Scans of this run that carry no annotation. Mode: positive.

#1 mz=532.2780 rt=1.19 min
86.095, 1
104.107, 5
133.083, 1
184.073, 9
184.094, 1
327.200, 2
397.205, 2
442.368, 2
473.207, 18
478.323, 1
494.327, 3
495.385, 1
496.329, 15
510.709, 1
512.334, 35
512.424, 3
515.359, 2
532.280, 100

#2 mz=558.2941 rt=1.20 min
86.096, 1
146.981, 2
162.955, 4
337.273, 7
359.254, 2
473.205, 1
483.247, 19
499.223, 23
525.177, 3
532.282, 2
542.206, 1
542.322, 48
558.297, 100

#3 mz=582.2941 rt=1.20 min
104.107, 2
146.981, 2
162.955, 2
361.274, 1
383.253, 3
463.216, 1
507.248, 26
523.223, 19
542.322, 1
558.298, 2
566.322, 40
582.297, 100

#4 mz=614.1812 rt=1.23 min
385.274, 55
467.273, 3
496.153, 1
508.283, 13
516.307, 4
526.294, 100
555.168, 16
597.229, 1
612.205, 1
614.181, 83

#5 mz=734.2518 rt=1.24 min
385.272, 3
496.158, 2
526.295, 7
526.336, 1
555.169, 9
557.164, 2
614.184, 36
616.178, 100
655.236, 1
674.186, 2
674.233, 22
676.232, 3
734.251, 9

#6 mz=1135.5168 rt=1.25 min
507.248, 2
542.322, 1
566.322, 9
568.337, 2
590.318, 1
616.175, 5
1109.492, 3
1109.656, 41
1110.662, 1
1135.511, 100

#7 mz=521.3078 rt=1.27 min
86.097, 3
104.107, 13
105.110, 3
124.999, 5
184.073, 100
185.076, 29
258.110, 2
338.276, 2
361.272, 3
444.259, 1
494.323, 1
502.291, 4
503.333, 32
519.677, 3

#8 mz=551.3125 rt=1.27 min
104.107, 4
124.999, 7
184.073, 100
185.076, 25
240.097, 1
337.202, 2
337.274, 2
338.279, 4
343.196, 2
444.267, 3
473.204, 1
492.277, 2
502.329, 2
503.332, 20
521.342, 78
526.330, 2
544.343, 1
551.312, 2

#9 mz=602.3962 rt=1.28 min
104.107, 2
184.072, 18
502.330, 2
520.337, 28
526.328, 5
544.338, 100
551.313, 2
578.387, 2
602.392, 9

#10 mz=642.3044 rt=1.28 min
104.107, 3
184.073, 13
343.192, 7
361.203, 1
463.186, 1
467.177, 2
479.185, 4
497.192, 2
520.341, 5
523.208, 4
526.258, 9
526.327, 7
544.336, 97
551.311, 2
582.285, 30
602.330, 6
602.392, 4
642.305, 100

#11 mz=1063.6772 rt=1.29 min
184.072, 2
502.326, 1
520.338, 11
526.327, 1
542.319, 1
544.339, 12
551.313, 1
623.436, 1
647.438, 1
1039.667, 1
1060.258, 1
1061.650, 5
1063.666, 100

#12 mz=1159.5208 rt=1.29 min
184.072, 2
520.337, 3
526.327, 2
544.338, 30
568.333, 4
616.172, 3
647.433, 1
1063.662, 1
1087.669, 92
1088.673, 1
1159.506, 100

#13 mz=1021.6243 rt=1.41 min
184.073, 2
502.329, 2
520.341, 100
544.340, 23
591.358, 2
776.573, 14
1021.628, 49

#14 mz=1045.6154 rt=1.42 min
184.072, 2
502.331, 2
520.339, 59
526.336, 4
542.321, 3
543.321, 3
544.339, 100
568.337, 2
616.173, 1
1021.626, 18
1045.627, 71

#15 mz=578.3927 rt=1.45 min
104.107, 2
184.073, 11
451.164, 3
459.248, 2
499.222, 6
502.329, 6
518.320, 9
520.340, 100
558.296, 23
561.273, 2
578.392, 8

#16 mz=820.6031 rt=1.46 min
133.085, 2
177.111, 2
221.138, 1
498.151, 1
518.317, 1
542.322, 2
557.162, 12
614.217, 1
616.176, 48
635.384, 10
676.232, 2
803.573, 1
817.994, 1
820.599, 100

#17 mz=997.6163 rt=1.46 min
184.072, 7
478.326, 2
496.339, 55
502.332, 2
519.334, 1
520.339, 76
542.321, 2
616.170, 5
635.386, 10
803.581, 2
820.598, 100
821.590, 1
997.626, 68

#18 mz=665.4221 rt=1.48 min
146.981, 1
184.072, 1
387.292, 1
409.268, 2
518.326, 1
526.331, 1
533.262, 13
544.338, 2
592.335, 28
665.423, 100

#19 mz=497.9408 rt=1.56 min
60.083, 1
86.097, 5
87.100, 2
104.107, 17
105.110, 5
124.999, 9
184.072, 100
185.075, 33
186.077, 11
258.110, 1
314.277, 4
315.279, 1
400.344, 2
479.331, 18
480.334, 15
495.760, 2

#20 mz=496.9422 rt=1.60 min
60.082, 1
86.097, 4
104.108, 16
105.111, 2
125.000, 6
184.073, 100
185.076, 10
258.111, 2
313.274, 4
314.278, 2
419.256, 1
478.330, 13
479.334, 15

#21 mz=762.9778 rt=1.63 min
104.106, 5
133.084, 2
177.110, 4
371.225, 2
415.252, 31
459.248, 5
478.328, 3
496.337, 3
515.312, 5
518.318, 4
534.288, 3
540.302, 2
583.444, 5
594.308, 1
600.320, 2
600.466, 100
616.176, 2
762.980, 12

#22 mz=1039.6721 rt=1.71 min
459.248, 1
478.327, 1
485.265, 1
496.339, 10
518.321, 7
544.337, 7
599.440, 1
991.674, 20
1036.329, 1
1039.671, 100

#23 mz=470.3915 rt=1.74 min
89.060, 3
133.085, 12
134.087, 3
135.091, 2
175.134, 1
177.111, 8
179.116, 1
195.122, 3
239.147, 4
283.174, 75
284.178, 15
285.181, 18
451.361, 26
453.306, 3
453.369, 11
468.328, 2
468.389, 100
470.396, 52

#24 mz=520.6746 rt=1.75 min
86.096, 3
104.107, 20
124.999, 5
146.982, 3
184.073, 100
443.272, 11
459.249, 9
460.252, 7
461.252, 31
473.344, 15
478.329, 4
485.264, 5
496.340, 21
497.341, 4
502.290, 4
502.335, 50
504.344, 4
518.323, 20

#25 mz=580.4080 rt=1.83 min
104.107, 1
184.073, 11
501.238, 4
504.344, 5
522.357, 100
560.312, 14
580.408, 8

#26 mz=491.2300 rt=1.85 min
117.010, 2
147.019, 3
165.030, 4
181.027, 1
183.040, 9
184.075, 1
229.003, 24
240.098, 1
308.293, 8
339.289, 65
379.106, 4
419.252, 2
419.270, 1
435.171, 54
462.298, 17
478.779, 2
480.309, 100
491.233, 8

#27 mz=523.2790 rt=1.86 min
86.097, 3
104.108, 22
105.111, 6
124.999, 6
184.074, 100
185.076, 27
258.110, 2
339.290, 2
340.292, 4
435.171, 3
446.276, 2
480.311, 2
505.349, 49
521.691, 5

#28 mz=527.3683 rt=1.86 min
125.000, 4
184.073, 78
185.076, 21
258.107, 2
339.289, 2
340.294, 7
446.275, 3
468.289, 3
505.348, 26
523.359, 100
527.368, 7

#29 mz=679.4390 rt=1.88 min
133.085, 2
177.112, 1
371.230, 1
415.255, 1
459.281, 12
617.186, 1
618.184, 1
619.187, 3
641.481, 1
658.512, 37
677.264, 1
679.442, 100

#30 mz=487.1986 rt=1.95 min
157.062, 1
219.055, 12
237.061, 1
319.195, 10
337.204, 55
351.216, 3
353.129, 6
355.214, 2
360.214, 2
377.234, 1
379.215, 3
379.253, 16
379.322, 2
426.257, 1
428.280, 1
428.295, 1
439.298, 3
487.201, 100

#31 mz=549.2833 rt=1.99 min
59.062, 10
104.107, 15
105.110, 4
119.085, 7
124.999, 5
184.073, 100
185.076, 16
365.307, 2
489.235, 16
490.241, 25
530.359, 16
531.273, 6
531.364, 32
532.276, 24
549.280, 32

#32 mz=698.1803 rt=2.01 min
184.072, 2
498.148, 2
521.140, 7
532.332, 1
533.338, 1
575.414, 7
579.143, 1
582.168, 2
591.387, 100
594.169, 8
612.178, 2
626.157, 3
638.156, 2
656.169, 60
698.180, 28

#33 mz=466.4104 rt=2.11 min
89.060, 1
133.084, 4
151.095, 1
195.125, 1
239.148, 21
255.228, 1
279.244, 1
289.292, 1
317.286, 2
335.295, 24
352.320, 40
353.184, 1
413.331, 1
421.358, 4
431.356, 1
449.144, 1
449.362, 2
466.410, 100

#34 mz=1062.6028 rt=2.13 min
473.262, 4
530.356, 2
532.337, 83
553.256, 3
554.259, 3
574.326, 1
587.484, 1
589.325, 100
1062.605, 28

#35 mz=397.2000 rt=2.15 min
117.073, 2
119.085, 28
133.064, 2
133.086, 13
135.079, 3
151.097, 3
177.115, 9
189.166, 1
195.122, 100
197.129, 2
263.130, 5
314.205, 3
335.299, 8
352.321, 21
374.301, 6
377.325, 76
394.353, 46
397.200, 25

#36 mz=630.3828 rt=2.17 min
100.113, 4
119.084, 6
133.064, 2
263.126, 4
307.115, 2
397.200, 3
411.182, 3
415.249, 1
500.155, 2
531.274, 23
557.169, 2
559.162, 7
618.181, 22
618.376, 100
618.494, 2
619.181, 1
628.353, 2
630.377, 58

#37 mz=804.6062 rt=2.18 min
133.085, 4
177.111, 4
221.138, 1
283.174, 1
309.189, 1
459.276, 1
503.313, 1
547.331, 15
591.358, 8
618.186, 1
618.376, 2
630.385, 2
743.547, 1
760.578, 92
786.531, 1
787.582, 1
804.605, 100

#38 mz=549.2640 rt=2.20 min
119.086, 28
120.088, 11
133.065, 6
134.068, 2
184.074, 10
263.127, 6
264.131, 4
307.117, 2
308.121, 2
377.091, 2
397.203, 3
398.204, 7
411.181, 2
412.184, 4
489.219, 2
524.370, 4
531.273, 3
532.278, 100

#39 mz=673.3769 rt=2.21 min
89.059, 3
119.086, 8
133.063, 3
133.085, 12
143.117, 8
177.111, 6
263.126, 17
307.117, 4
397.200, 13
411.181, 6
459.279, 19
460.284, 24
531.273, 93
553.437, 4
569.229, 13
576.332, 100
614.351, 4
656.500, 3

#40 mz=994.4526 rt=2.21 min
332.215, 2
377.095, 5
433.155, 6
459.278, 13
460.283, 16
489.216, 31
490.357, 4
506.241, 13
531.274, 15
546.358, 5
569.229, 4
576.329, 13
614.353, 5
672.526, 5
673.420, 17
673.527, 100
921.378, 3
994.457, 16

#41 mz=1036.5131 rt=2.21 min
119.085, 4
263.128, 2
307.116, 2
397.201, 5
411.179, 3
433.153, 2
460.281, 1
489.215, 8
506.237, 3
531.274, 100
546.350, 5
547.268, 3
547.357, 5
548.300, 45
548.357, 4
673.528, 7
994.456, 3
1036.509, 38

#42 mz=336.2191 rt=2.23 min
274.275, 13
284.300, 5
295.190, 7
301.074, 3
301.135, 3
301.159, 7
301.211, 100
313.204, 43
319.223, 4
331.216, 44
331.247, 3

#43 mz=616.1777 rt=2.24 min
162.954, 1
341.305, 1
498.151, 1
503.252, 8
525.372, 1
543.141, 1
557.163, 10
562.326, 31
616.177, 100

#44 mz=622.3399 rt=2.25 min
477.230, 1
498.146, 3
503.248, 4
506.294, 2
557.161, 25
562.324, 11
616.177, 100
622.339, 25

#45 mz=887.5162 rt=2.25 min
133.085, 2
177.112, 3
399.308, 49
415.255, 1
459.281, 2
503.306, 19
656.420, 2
672.417, 2
672.528, 9
699.518, 2
714.255, 1
716.446, 2
716.551, 100
887.525, 4

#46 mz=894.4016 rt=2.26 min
399.307, 9
503.306, 1
521.138, 2
594.166, 5
612.177, 1
626.159, 1
638.157, 7
656.169, 69
672.523, 1
716.550, 11
887.512, 1
894.400, 100

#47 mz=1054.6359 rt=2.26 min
184.072, 8
506.359, 2
521.138, 2
524.370, 100
546.350, 2
594.167, 3
612.182, 1
656.168, 39
716.549, 1
894.398, 30
1054.636, 17

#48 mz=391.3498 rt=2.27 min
57.073, 4
59.062, 18
71.085, 3
113.134, 1
121.021, 1
121.032, 1
149.022, 100
151.097, 2
151.113, 1
167.034, 12
261.148, 1
279.155, 3
328.249, 2
328.278, 2
333.227, 7
391.348, 7

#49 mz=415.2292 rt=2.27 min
119.084, 10
149.023, 35
167.033, 3
209.079, 3
279.166, 4
295.195, 13
313.204, 71
331.215, 100
333.207, 3
345.228, 5
349.225, 4
355.220, 10
355.250, 3
373.223, 17
373.261, 14
391.181, 5
391.292, 3
391.352, 12

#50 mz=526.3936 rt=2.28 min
86.096, 2
104.108, 2
124.999, 5
184.072, 100
185.075, 40
186.076, 31
313.206, 13
327.201, 3
327.227, 2
331.215, 15
355.215, 2
373.225, 2
373.263, 2
391.285, 2
415.280, 12
508.367, 8
509.184, 9
524.695, 2

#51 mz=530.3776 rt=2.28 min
119.084, 1
124.998, 1
131.009, 1
184.072, 27
185.075, 12
186.077, 9
274.274, 6
327.202, 2
331.218, 2
341.305, 11
342.321, 1
347.313, 4
471.303, 31
508.374, 5
509.182, 3
526.377, 78
528.688, 2
530.378, 100

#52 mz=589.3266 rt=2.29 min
59.062, 15
146.981, 10
285.279, 1
341.305, 28
363.289, 1
487.279, 49
546.354, 61
587.452, 1
589.328, 100

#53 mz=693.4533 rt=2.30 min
377.201, 1
395.205, 1
558.164, 3
573.413, 9
591.427, 3
615.223, 1
616.176, 12
617.180, 100
617.417, 2
618.172, 3
628.503, 5
633.173, 2
633.454, 24
651.427, 3
677.237, 4
677.300, 1
677.480, 80
693.457, 64

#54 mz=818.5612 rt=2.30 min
104.109, 2
477.226, 3
506.294, 4
558.166, 1
562.317, 3
573.401, 1
573.423, 2
591.429, 2
616.180, 11
617.183, 11
633.471, 2
651.445, 1
677.479, 14
679.144, 1
693.454, 29
721.403, 2
721.507, 42
818.558, 100

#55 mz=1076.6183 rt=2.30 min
459.216, 2
487.276, 4
503.264, 2
506.295, 3
524.378, 1
546.351, 100
547.352, 2
562.317, 5
616.170, 3
617.182, 4
677.472, 5
679.146, 1
693.463, 13
721.508, 20
818.487, 2
818.557, 79
819.545, 1
1076.623, 27

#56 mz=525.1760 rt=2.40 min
60.082, 2
86.097, 5
87.100, 1
104.108, 23
105.111, 7
125.000, 8
166.062, 1
184.073, 100
185.076, 35
258.109, 3
259.113, 1
341.305, 2
342.308, 7
448.289, 3
506.360, 5
507.364, 65

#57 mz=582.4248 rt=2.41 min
104.107, 2
184.073, 10
300.289, 1
506.360, 5
524.371, 100
545.401, 10
582.424, 9

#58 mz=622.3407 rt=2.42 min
104.107, 3
184.073, 5
216.977, 1
447.220, 2
465.237, 2
477.231, 4
503.245, 2
506.296, 5
506.366, 1
524.372, 6
562.316, 7
582.429, 1
605.402, 66
622.339, 100

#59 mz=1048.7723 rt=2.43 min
184.073, 8
506.361, 8
507.364, 6
524.372, 100
525.375, 76
627.471, 6
628.475, 8
1045.374, 9

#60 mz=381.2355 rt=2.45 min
321.209, 15
338.148, 1
339.221, 100
340.223, 2
353.236, 2
357.230, 18
362.238, 2
371.246, 2

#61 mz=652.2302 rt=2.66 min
119.085, 3
133.061, 2
184.075, 4
235.146, 2
263.127, 10
307.117, 4
397.203, 13
411.179, 7
531.273, 100
533.315, 1
541.121, 1
576.330, 31
576.366, 1
576.401, 5
635.290, 17
635.321, 1
637.296, 1

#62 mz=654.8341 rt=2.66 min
337.025, 8
393.087, 8
394.090, 2
469.118, 5
470.122, 1
525.181, 23
526.185, 9
581.242, 79
582.247, 35
635.271, 2
636.267, 1
637.304, 100
638.309, 94
639.348, 3
654.833, 1

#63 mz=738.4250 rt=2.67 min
102.091, 4
102.128, 27
337.021, 1
470.117, 1
525.181, 4
526.184, 3
580.526, 1
581.243, 13
582.248, 15
635.318, 1
637.307, 36
638.311, 5
659.276, 1
695.356, 59
735.282, 1
736.046, 2
736.273, 2
738.420, 100

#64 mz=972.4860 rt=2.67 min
525.181, 2
581.244, 17
582.248, 3
635.268, 2
637.305, 100
638.313, 22
654.332, 40
655.337, 6
738.413, 2
972.485, 28

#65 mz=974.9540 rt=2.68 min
525.181, 3
581.243, 22
582.247, 4
637.307, 100
638.312, 17
639.314, 6
640.312, 3
654.332, 10
655.337, 3
656.337, 2
659.289, 28
660.291, 3
972.486, 2
974.964, 9

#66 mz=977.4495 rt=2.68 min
525.178, 1
581.242, 6
582.248, 2
637.307, 30
638.309, 8
639.313, 5
640.316, 3
641.319, 1
654.336, 2
659.288, 100
660.290, 13
661.296, 2
972.485, 4
972.986, 1
974.964, 20
975.465, 6
977.440, 15

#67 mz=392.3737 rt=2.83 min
57.072, 2
71.085, 3
87.048, 2
121.028, 2
149.023, 100
150.026, 55
151.096, 10
167.033, 14
168.037, 12
279.160, 5
280.162, 6
329.267, 2
333.187, 2
347.310, 2
350.945, 2
357.278, 4
375.335, 2
392.373, 92

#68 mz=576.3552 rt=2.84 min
119.086, 31
133.064, 6
235.147, 2
243.101, 1
263.127, 11
307.117, 3
397.201, 11
411.180, 5
531.275, 100

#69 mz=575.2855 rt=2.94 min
59.062, 2
119.084, 2
223.051, 2
263.126, 2
271.202, 2
279.116, 2
321.027, 3
335.177, 4
377.090, 9
379.281, 100
433.154, 31
455.262, 2
493.215, 2
515.211, 3
519.114, 3
531.275, 13
539.443, 2
557.454, 4

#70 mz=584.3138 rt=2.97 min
131.083, 2
159.080, 16
175.013, 3
184.073, 21
231.079, 4
253.123, 2
461.298, 1
483.191, 6
520.375, 10
536.678, 1
538.204, 1
538.284, 1
538.386, 100
538.990, 1
539.257, 42
540.256, 1
567.469, 1
584.314, 46

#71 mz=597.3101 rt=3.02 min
59.062, 3
223.062, 3
225.042, 1
285.008, 3
297.085, 1
299.060, 4
355.069, 9
371.103, 12
419.179, 2
420.182, 3
455.135, 2
537.281, 3
537.410, 2
553.260, 1
554.161, 2
554.258, 100
554.465, 1
597.308, 16

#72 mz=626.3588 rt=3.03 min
88.113, 11
263.127, 3
307.120, 1
397.190, 3
411.179, 2
531.271, 15
554.242, 1
554.264, 3
559.175, 13
573.322, 4
597.298, 4
597.449, 2
616.445, 2
618.181, 67
618.375, 100
619.190, 2
626.359, 42

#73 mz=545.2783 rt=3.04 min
165.030, 4
183.041, 17
229.002, 35
361.090, 1
379.106, 11
433.773, 1
435.169, 100
545.277, 33

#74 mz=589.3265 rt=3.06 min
59.062, 47
119.086, 2
133.065, 1
235.148, 1
261.116, 1
263.127, 4
307.118, 1
397.200, 4
411.180, 2
531.274, 36
576.331, 11
587.460, 1
589.327, 100

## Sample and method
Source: Mus musculus
Study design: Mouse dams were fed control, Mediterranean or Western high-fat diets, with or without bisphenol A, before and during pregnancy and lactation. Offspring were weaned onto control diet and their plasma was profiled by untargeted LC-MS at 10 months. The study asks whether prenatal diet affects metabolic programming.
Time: 10 months
Treatment: maternal Mediterranean diet plus BPA
Material: plasma
Data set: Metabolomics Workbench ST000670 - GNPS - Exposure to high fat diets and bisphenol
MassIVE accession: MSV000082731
